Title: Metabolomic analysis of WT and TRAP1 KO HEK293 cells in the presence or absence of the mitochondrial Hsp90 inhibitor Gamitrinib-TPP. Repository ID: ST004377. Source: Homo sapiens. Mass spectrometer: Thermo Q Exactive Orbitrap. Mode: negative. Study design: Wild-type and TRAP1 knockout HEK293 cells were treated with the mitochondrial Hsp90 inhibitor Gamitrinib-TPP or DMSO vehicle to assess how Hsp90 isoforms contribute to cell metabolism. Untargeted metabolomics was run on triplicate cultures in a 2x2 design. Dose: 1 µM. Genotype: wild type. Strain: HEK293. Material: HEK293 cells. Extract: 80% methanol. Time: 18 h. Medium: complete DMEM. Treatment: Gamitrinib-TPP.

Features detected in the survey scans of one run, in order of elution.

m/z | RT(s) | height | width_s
297.153 | 872 | 2.6e4 | 16
229.047 | 874 | 2.5e5 | 13
322.930 | 875 | 1.8e5 | 25
228.921 | 875 | 9.1e4 | 24
205.035 | 875 | 8.0e4 | 22
159.030 | 875 | 2.6e4 | 30
358.860 | 876 | 7.9e4 | 24
96.956 | 876 | 7.3e4 | 16
366.927 | 876 | 5.3e4 | 26
359.040 | 876 | 5.0e4 | 9
254.875 | 876 | 3.0e4 | 18
269.039 | 876 | 2.8e4 | 8
238.901 | 878 | 2.1e5 | 24
387.036 | 878 | 3.7e4 | 7
336.878 | 879 | 1.1e5 | 20
345.025 | 879 | 6.9e4 | 13
316.878 | 879 | 4.2e4 | 34
288.950 | 880 | 2.2e5 | 20
314.896 | 880 | 1.2e5 | 17
282.953 | 880 | 1.0e5 | 14
186.965 | 880 | 9.8e4 | 22
260.873 | 880 | 7.3e4 | 16
158.010 | 880 | 6.9e4 | 22
298.922 | 880 | 3.8e4 | 20
358.850 | 880 | 3.8e4 | 13
380.832 | 880 | 3.5e4 | 13
89.991 | 880 | 2.9e4 | 18
289.950 | 880 | 2.6e4 | 12
97.960 | 882 | 1.1e5 | 18
334.958 | 882 | 1.0e5 | 13
148.965 | 882 | 5.5e4 | 21
156.936 | 882 | 5.0e4 | 33
217.948 | 882 | 4.7e4 | 17
314.887 | 882 | 3.8e4 | 11
155.009 | 882 | 3.5e4 | 71
98.044 | 882 | 3.5e4 | 273
159.103 | 882 | 3.0e4 | 88
394.924 | 882 | 3.0e4 | 8
404.044 | 882 | 2.9e4 | 17
119.039 | 882 | 2.7e4 | 40
256.900 | 882 | 2.6e4 | 9
254.904 | 883 | 3.1e5 | 17
196.932 | 883 | 2.0e5 | 12
218.905 | 883 | 8.7e4 | 13
232.884 | 883 | 7.9e4 | 13
324.919 | 883 | 7.4e4 | 18
254.895 | 883 | 5.2e4 | 9
260.883 | 883 | 4.2e4 | 26
246.949 | 883 | 3.7e4 | 20
218.914 | 883 | 2.8e4 | 13
200.945 | 884 | 2.0e5 | 20
442.017 | 884 | 2.0e5 | 18
195.927 | 884 | 1.6e5 | 12
336.869 | 884 | 9.9e4 | 13
324.909 | 884 | 9.8e4 | 11
176.917 | 884 | 7.4e4 | 12
336.859 | 884 | 6.8e4 | 11
287.954 | 884 | 5.8e4 | 21
342.920 | 884 | 4.0e4 | 8
236.893 | 884 | 3.3e4 | 17
296.922 | 884 | 3.0e4 | 9
294.896 | 884 | 2.9e4 | 18
352.852 | 884 | 2.8e4 | 11
178.963 | 886 | 2.2e5 | 18
175.937 | 886 | 2.2e5 | 17
218.945 | 886 | 1.8e5 | 14
98.964 | 886 | 1.1e5 | 20
238.892 | 886 | 8.9e4 | 14
118.942 | 886 | 8.7e4 | 18
320.904 | 886 | 4.6e4 | 24
210.972 | 886 | 4.1e4 | 20
232.893 | 886 | 3.1e4 | 17
96.988 | 886 | 3.0e4 | 36
167.046 | 886 | 3.0e4 | 49
161.036 | 886 | 2.9e4 | 231
151.026 | 886 | 2.7e4 | 9
272.915 | 887 | 3.1e5 | 18
332.881 | 887 | 9.1e4 | 17
350.890 | 887 | 7.7e4 | 17
245.951 | 887 | 3.7e4 | 20
374.900 | 887 | 2.9e4 | 12
253.915 | 888 | 1.2e5 | 21
124.052 | 888 | 3.0e4 | 39
272.922 | 890 | 2.4e5 | 25
271.925 | 890 | 2.3e5 | 24
330.892 | 890 | 2.1e5 | 24
535.085 | 890 | 1.0e5 | 12
604.073 | 890 | 7.9e4 | 17
240.977 | 890 | 7.4e4 | 15
96.957 | 890 | 5.2e4 | 8
140.967 | 890 | 4.2e4 | 22
314.871 | 890 | 4.1e4 | 18
565.957 | 890 | 3.3e4 | 16
535.586 | 890 | 3.1e4 | 13
281.972 | 891 | 2.9e5 | 18
386.096 | 891 | 2.3e5 | 15
426.880 | 891 | 1.0e5 | 22
504.944 | 891 | 9.1e4 | 18
773.212 | 891 | 8.2e4 | 17
344.030 | 891 | 3.5e4 | 8
